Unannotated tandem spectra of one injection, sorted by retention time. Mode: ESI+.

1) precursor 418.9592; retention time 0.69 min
mz[96.9222] = 82
mz[112.8960] = 121
mz[140.0681] = 950
mz[156.0421] = 999
mz[169.9650] = 59
mz[169.9857] = 417
mz[185.9597] = 301
mz[271.0640] = 92
mz[300.9877] = 72
mz[303.1399] = 80

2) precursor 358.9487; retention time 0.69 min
mz[80.9484] = 79
mz[96.9222] = 107
mz[112.8960] = 112
mz[140.0681] = 158
mz[153.9908] = 134
mz[156.0421] = 47
mz[169.9650] = 80
mz[169.9857] = 999
mz[185.9597] = 399
mz[300.9876] = 86

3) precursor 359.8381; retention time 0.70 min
mz[80.9484] = 86
mz[96.9222] = 143
mz[112.8960] = 176
mz[140.0682] = 402
mz[153.9908] = 119
mz[156.0421] = 302
mz[169.9651] = 80
mz[169.9858] = 999
mz[185.9598] = 759
mz[300.9878] = 71

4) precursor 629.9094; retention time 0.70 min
mz[96.9221] = 49
mz[112.8960] = 81
mz[140.0681] = 999
mz[141.0716] = 50
mz[156.0421] = 744
mz[158.0400] = 63
mz[169.9857] = 48
mz[185.9597] = 80
mz[201.9337] = 51
mz[257.1470] = 112

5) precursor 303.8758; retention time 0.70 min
mz[80.9484] = 246
mz[112.8960] = 194
mz[114.8933] = 159
mz[120.0034] = 231
mz[140.0681] = 999
mz[156.0420] = 807
mz[169.9857] = 145
mz[185.9598] = 623
mz[186.0610] = 142
mz[204.0716] = 148

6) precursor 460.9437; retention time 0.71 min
mz[96.9222] = 81
mz[112.8960] = 56
mz[140.0681] = 999
mz[141.0717] = 36
mz[153.9908] = 65
mz[156.0421] = 312
mz[169.9648] = 44
mz[169.9859] = 174

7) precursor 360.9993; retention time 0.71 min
mz[80.9484] = 135
mz[96.9222] = 78
mz[112.8960] = 147
mz[120.0034] = 93
mz[140.0681] = 641
mz[156.0420] = 999
mz[169.9857] = 530
mz[185.9597] = 486
mz[214.0061] = 75
mz[303.1398] = 119

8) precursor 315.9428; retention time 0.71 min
mz[80.9484] = 83
mz[82.9454] = 33
mz[140.0681] = 999
mz[141.0717] = 55
mz[156.0420] = 56
mz[169.9857] = 316
mz[185.9598] = 105
mz[198.0526] = 50
mz[257.1470] = 124

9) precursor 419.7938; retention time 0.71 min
mz[80.9484] = 57
mz[96.9222] = 98
mz[112.8960] = 163
mz[114.8933] = 64
mz[120.0034] = 84
mz[140.0682] = 696
mz[156.0421] = 999
mz[169.9858] = 419
mz[185.9598] = 543
mz[303.1400] = 161

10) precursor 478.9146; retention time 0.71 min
mz[80.9484] = 50
mz[96.9221] = 61
mz[112.8960] = 133
mz[114.8933] = 62
mz[140.0681] = 880
mz[156.0421] = 999
mz[157.0459] = 52
mz[158.0399] = 77
mz[169.9857] = 190
mz[185.9597] = 291

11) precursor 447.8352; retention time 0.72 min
mz[80.9484] = 51
mz[96.9222] = 83
mz[140.0682] = 999
mz[141.0718] = 55
mz[153.9909] = 99
mz[156.0421] = 524
mz[169.9858] = 282
mz[185.9598] = 260
mz[201.9336] = 44
mz[257.1472] = 89

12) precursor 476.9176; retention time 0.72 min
mz[96.9222] = 87
mz[112.8960] = 141
mz[140.0682] = 999
mz[153.9909] = 59
mz[156.0421] = 877
mz[169.9647] = 69
mz[169.9858] = 303
mz[185.9598] = 322
mz[271.0641] = 62
mz[300.9878] = 105

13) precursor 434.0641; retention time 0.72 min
mz[96.9222] = 41
mz[112.8960] = 98
mz[140.0681] = 999
mz[141.0716] = 41
mz[156.0421] = 379
mz[169.9857] = 217
mz[185.9597] = 228
mz[201.9336] = 71
mz[257.1471] = 64
mz[316.9836] = 42

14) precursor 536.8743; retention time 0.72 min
mz[96.9221] = 46
mz[112.8960] = 88
mz[140.0682] = 950
mz[141.0718] = 51
mz[156.0421] = 999
mz[157.0459] = 49
mz[158.0400] = 60
mz[169.9859] = 128
mz[185.9598] = 161
mz[257.1472] = 55

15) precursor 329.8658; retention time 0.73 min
mz[80.9484] = 92
mz[96.9222] = 71
mz[140.0682] = 999
mz[141.0718] = 58
mz[153.9909] = 319
mz[156.0421] = 427
mz[182.0789] = 48
mz[213.9259] = 33
mz[271.0641] = 160

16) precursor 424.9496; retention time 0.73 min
mz[96.9222] = 71
mz[112.8960] = 117
mz[114.8934] = 75
mz[120.0034] = 145
mz[135.9771] = 68
mz[140.0681] = 999
mz[156.0421] = 290
mz[169.9857] = 138
mz[219.0828] = 74
mz[257.1467] = 70

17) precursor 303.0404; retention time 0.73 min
mz[80.9484] = 149
mz[112.8959] = 125
mz[120.0034] = 167
mz[140.0681] = 536
mz[156.0421] = 999
mz[169.9857] = 141
mz[171.9809] = 84
mz[185.9598] = 257
mz[186.0609] = 91
mz[204.0716] = 96

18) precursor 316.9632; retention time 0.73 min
mz[80.9484] = 93
mz[82.9454] = 50
mz[112.8960] = 53
mz[140.0681] = 848
mz[141.0717] = 74
mz[156.0421] = 52
mz[169.9857] = 999
mz[185.9598] = 456
mz[201.9337] = 55
mz[257.1471] = 104

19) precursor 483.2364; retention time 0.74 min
mz[112.8961] = 48
mz[120.0034] = 63
mz[140.0682] = 703
mz[156.0421] = 346
mz[169.9858] = 69
mz[185.9598] = 47
mz[249.0754] = 999
mz[250.0769] = 99
mz[366.1542] = 778
mz[367.1558] = 108

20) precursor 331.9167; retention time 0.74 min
mz[80.9484] = 119
mz[118.0864] = 96
mz[140.0681] = 999
mz[153.9909] = 125
mz[156.0421] = 507
mz[169.9858] = 73
mz[185.9598] = 224
mz[257.1470] = 74
mz[271.0639] = 72
mz[291.0168] = 85

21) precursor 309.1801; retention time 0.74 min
mz[80.9484] = 107
mz[96.9222] = 112
mz[118.0865] = 278
mz[120.0034] = 471
mz[135.9771] = 156
mz[140.0681] = 999
mz[156.0421] = 122
mz[166.0839] = 683
mz[191.1138] = 97
mz[271.0640] = 154

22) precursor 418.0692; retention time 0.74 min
mz[96.9221] = 43
mz[112.8960] = 57
mz[118.0865] = 41
mz[140.0682] = 999
mz[156.0421] = 527
mz[169.9649] = 33
mz[169.9858] = 199
mz[185.9598] = 141
mz[240.2322] = 68
mz[271.0641] = 166

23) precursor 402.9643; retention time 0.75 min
mz[140.0682] = 999
mz[141.0717] = 35
mz[153.9910] = 67
mz[156.0421] = 322
mz[169.9858] = 109
mz[271.0640] = 76

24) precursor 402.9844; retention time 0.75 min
mz[140.0681] = 999
mz[141.0717] = 34
mz[153.9908] = 68
mz[156.0421] = 344
mz[169.9857] = 111
mz[219.0827] = 36
mz[257.1471] = 38
mz[271.0640] = 91

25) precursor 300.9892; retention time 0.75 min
mz[112.8961] = 51
mz[140.0682] = 170
mz[141.0718] = 70
mz[153.9909] = 78
mz[169.9653] = 70
mz[169.9858] = 999
mz[182.0787] = 86
mz[183.0821] = 107
mz[185.9598] = 99
mz[240.2322] = 76

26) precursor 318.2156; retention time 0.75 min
mz[96.9222] = 54
mz[112.8960] = 99
mz[140.0681] = 481
mz[144.1019] = 999
mz[156.0421] = 196
mz[169.9858] = 126
mz[175.1189] = 328
mz[185.9598] = 97
mz[187.9568] = 75
mz[201.9338] = 94

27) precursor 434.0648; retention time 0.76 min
mz[112.8960] = 46
mz[120.0034] = 32
mz[140.0681] = 999
mz[141.0717] = 68
mz[156.0421] = 601
mz[169.9858] = 218
mz[185.9598] = 268
mz[257.1470] = 78
mz[287.0376] = 34
mz[316.9849] = 33

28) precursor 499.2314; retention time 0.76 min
mz[120.0033] = 60
mz[140.0682] = 999
mz[141.0715] = 52
mz[156.0421] = 490
mz[169.9857] = 140
mz[185.9597] = 67
mz[219.0830] = 48
mz[235.0570] = 45
mz[257.1472] = 120
mz[382.1501] = 92

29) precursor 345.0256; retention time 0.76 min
mz[96.9222] = 35
mz[118.0865] = 54
mz[140.0681] = 999
mz[153.9908] = 92
mz[156.0421] = 232
mz[169.9857] = 131
mz[214.0062] = 52
mz[227.2230] = 64
mz[271.0639] = 39
mz[287.0379] = 42

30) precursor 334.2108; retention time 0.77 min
mz[118.0865] = 87
mz[120.0033] = 54
mz[140.0681] = 470
mz[144.1018] = 44
mz[156.0421] = 97
mz[160.0968] = 999
mz[175.1189] = 380
mz[187.9570] = 51
mz[216.2264] = 51
mz[219.0826] = 81

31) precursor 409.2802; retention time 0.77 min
mz[118.0864] = 999
mz[140.0681] = 368
mz[156.0421] = 296
mz[169.9857] = 222
mz[175.1189] = 371
mz[185.9597] = 55
mz[219.0828] = 132
mz[262.9979] = 110
mz[292.1977] = 67
mz[293.1112] = 127

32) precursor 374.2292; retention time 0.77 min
mz[118.0864] = 139
mz[140.0681] = 568
mz[169.9857] = 999
mz[185.9597] = 237
mz[219.0827] = 39
mz[227.1002] = 116
mz[249.0822] = 68
mz[257.1470] = 124
mz[265.0548] = 81
mz[285.0388] = 50

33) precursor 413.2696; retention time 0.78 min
mz[140.0681] = 999
mz[141.0717] = 116
mz[156.0421] = 216
mz[164.9205] = 104
mz[166.0839] = 61
mz[169.9857] = 103
mz[185.9598] = 100
mz[266.0586] = 54
mz[301.1407] = 88
mz[413.2663] = 131

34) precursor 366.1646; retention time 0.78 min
mz[140.0681] = 999
mz[148.0037] = 34
mz[219.0828] = 104
mz[249.0756] = 215

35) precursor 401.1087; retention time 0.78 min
mz[127.0325] = 519
mz[140.0681] = 999
mz[153.9908] = 145
mz[168.0766] = 640
mz[197.1009] = 110
mz[201.0565] = 158
mz[202.0644] = 294
mz[234.0363] = 147
mz[271.0639] = 408
mz[401.1059] = 385

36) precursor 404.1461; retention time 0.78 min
mz[140.0681] = 999
mz[141.0715] = 59
mz[156.0420] = 511
mz[169.9857] = 392
mz[257.1469] = 253
mz[271.0640] = 57
mz[278.9934] = 41

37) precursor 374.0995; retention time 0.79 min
mz[118.0865] = 115
mz[140.0682] = 276
mz[169.9858] = 999
mz[185.9598] = 94
mz[227.1003] = 142
mz[249.0824] = 82
mz[257.1471] = 47
mz[265.0554] = 94
mz[285.0392] = 61

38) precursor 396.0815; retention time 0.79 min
mz[134.0188] = 162
mz[140.0681] = 532
mz[156.0420] = 45
mz[160.0344] = 215
mz[169.9857] = 200
mz[232.0555] = 35
mz[249.0821] = 999
mz[250.0856] = 40
mz[271.0639] = 99
mz[287.0378] = 221

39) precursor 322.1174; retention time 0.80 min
mz[118.0865] = 398
mz[140.0681] = 199
mz[156.0422] = 51
mz[175.1189] = 999
mz[191.0402] = 49
mz[191.0766] = 68
mz[192.0242] = 118
mz[214.0061] = 714
mz[278.9631] = 65
mz[287.0377] = 51

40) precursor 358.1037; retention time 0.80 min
mz[118.0865] = 45
mz[134.0188] = 138
mz[140.0681] = 53
mz[160.0344] = 155
mz[169.9859] = 80
mz[243.0260] = 69
mz[249.0820] = 999
mz[250.0856] = 38
mz[267.0800] = 168
mz[269.0415] = 169

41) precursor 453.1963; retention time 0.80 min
mz[134.0189] = 82
mz[140.0682] = 78
mz[160.0345] = 97
mz[227.1001] = 58
mz[249.0822] = 999
mz[250.0855] = 45
mz[267.0800] = 105
mz[271.0640] = 31
mz[306.1036] = 103
mz[323.0130] = 87

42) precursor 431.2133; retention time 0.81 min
mz[116.0708] = 113
mz[138.0526] = 67
mz[153.9908] = 62
mz[169.9858] = 318
mz[205.1182] = 152
mz[216.1229] = 111
mz[227.1001] = 999
mz[284.1216] = 71
mz[300.9877] = 63
mz[323.0127] = 68

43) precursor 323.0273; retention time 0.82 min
mz[118.0864] = 351
mz[127.0325] = 51
mz[140.0681] = 88
mz[175.1189] = 395
mz[176.1227] = 39
mz[192.0242] = 131
mz[214.0061] = 999
mz[267.0798] = 57
mz[278.9633] = 85
mz[287.0375] = 32

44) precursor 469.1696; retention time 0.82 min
mz[140.0681] = 200
mz[149.9928] = 61
mz[169.9858] = 67
mz[175.1191] = 74
mz[176.0085] = 65
mz[214.0061] = 59
mz[265.0561] = 999
mz[283.0558] = 165
mz[323.0132] = 121
mz[360.0881] = 56

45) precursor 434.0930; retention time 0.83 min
mz[116.0708] = 139
mz[127.0325] = 65
mz[140.0682] = 332
mz[156.0421] = 170
mz[169.9858] = 103
mz[185.9599] = 379
mz[205.1183] = 169
mz[227.1003] = 138
mz[271.0641] = 220
mz[287.0380] = 999

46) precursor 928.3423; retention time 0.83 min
mz[116.0709] = 80
mz[140.0682] = 71
mz[156.0422] = 98
mz[175.1190] = 274
mz[205.1180] = 110
mz[243.0741] = 74
mz[519.1420] = 70
mz[593.2163] = 832
mz[594.2199] = 91
mz[928.3374] = 999

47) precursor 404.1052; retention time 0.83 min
mz[127.0325] = 579
mz[129.0282] = 461
mz[168.0766] = 999
mz[169.0804] = 196
mz[169.9857] = 331
mz[202.0641] = 244
mz[204.0593] = 212
mz[236.0319] = 208
mz[271.0639] = 253
mz[404.1049] = 194

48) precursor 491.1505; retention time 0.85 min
mz[140.0682] = 124
mz[265.0558] = 40
mz[287.0378] = 999
mz[288.0412] = 43
mz[376.0753] = 100
mz[382.0687] = 54
mz[402.0918] = 114

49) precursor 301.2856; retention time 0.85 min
mz[153.9908] = 62
mz[169.9857] = 270
mz[192.0243] = 423
mz[240.2321] = 999
mz[241.2354] = 78
mz[261.0757] = 111
mz[283.0209] = 51
mz[301.2846] = 37

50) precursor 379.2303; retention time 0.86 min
mz[118.0864] = 47
mz[127.0326] = 117
mz[175.1190] = 999
mz[234.0367] = 57
mz[235.0391] = 80
mz[236.0322] = 48
mz[270.0306] = 99
mz[271.0283] = 203
mz[271.0640] = 935
mz[336.0207] = 51

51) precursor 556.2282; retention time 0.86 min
mz[70.0658] = 39
mz[116.0709] = 48
mz[205.1183] = 125
mz[227.1002] = 999
mz[261.0757] = 60
mz[263.0551] = 42
mz[342.1508] = 64
mz[352.1025] = 86
mz[431.1994] = 145
mz[447.1768] = 42

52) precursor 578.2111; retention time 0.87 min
mz[169.9857] = 999
mz[205.1183] = 68
mz[227.1002] = 231
mz[249.0826] = 201
mz[271.0638] = 60
mz[285.0363] = 107
mz[364.1324] = 71
mz[374.0844] = 252
mz[445.2185] = 83
mz[453.1814] = 135

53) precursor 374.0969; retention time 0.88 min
mz[84.0813] = 126
mz[169.9858] = 999
mz[227.1014] = 157
mz[245.0981] = 331
mz[249.0825] = 88
mz[263.1088] = 145
mz[265.0569] = 123
mz[283.0553] = 62
mz[285.0366] = 74
mz[285.0927] = 198

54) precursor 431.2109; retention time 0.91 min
mz[116.0708] = 259
mz[138.0526] = 66
mz[205.1183] = 400
mz[227.1003] = 999
mz[228.1038] = 39
mz[245.0982] = 135
mz[263.1088] = 36
mz[271.1137] = 89
mz[316.1346] = 41
mz[342.1506] = 115

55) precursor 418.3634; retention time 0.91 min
mz[118.0865] = 593
mz[240.2321] = 999
mz[241.2354] = 72
mz[271.0277] = 110
mz[271.0639] = 109
mz[301.2847] = 405
mz[302.2883] = 41

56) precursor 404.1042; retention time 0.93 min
mz[127.0326] = 556
mz[129.0283] = 444
mz[168.0767] = 999
mz[169.0806] = 201
mz[170.0925] = 122
mz[201.0566] = 130
mz[202.0643] = 236
mz[204.0592] = 209
mz[236.0321] = 200
mz[404.1052] = 210

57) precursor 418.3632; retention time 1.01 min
mz[118.0865] = 623
mz[148.0603] = 51
mz[240.2321] = 999
mz[241.2353] = 68
mz[271.0273] = 196
mz[301.2847] = 406
mz[302.2877] = 40

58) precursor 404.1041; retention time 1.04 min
mz[127.0325] = 586
mz[129.0283] = 488
mz[168.0766] = 999
mz[169.0805] = 220
mz[170.0923] = 148
mz[201.0565] = 138
mz[202.0641] = 260
mz[204.0594] = 213
mz[236.0320] = 223
mz[404.1049] = 197

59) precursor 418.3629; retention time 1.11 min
mz[118.0865] = 582
mz[127.0323] = 32
mz[148.0604] = 65
mz[240.2321] = 999
mz[241.2356] = 71
mz[271.0275] = 234
mz[301.2848] = 387
mz[302.2882] = 34

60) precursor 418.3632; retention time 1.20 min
mz[118.0865] = 598
mz[127.0326] = 51
mz[148.0604] = 75
mz[240.2321] = 999
mz[241.2354] = 70
mz[271.0274] = 277
mz[301.2849] = 435
mz[302.2878] = 37

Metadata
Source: Bathymodiolus childressi
MS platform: Q Exactive
Preparation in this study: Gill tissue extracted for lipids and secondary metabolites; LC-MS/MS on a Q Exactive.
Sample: material: gill tissue
Project: Bathymodiolus comp
Keywords: metabolomics
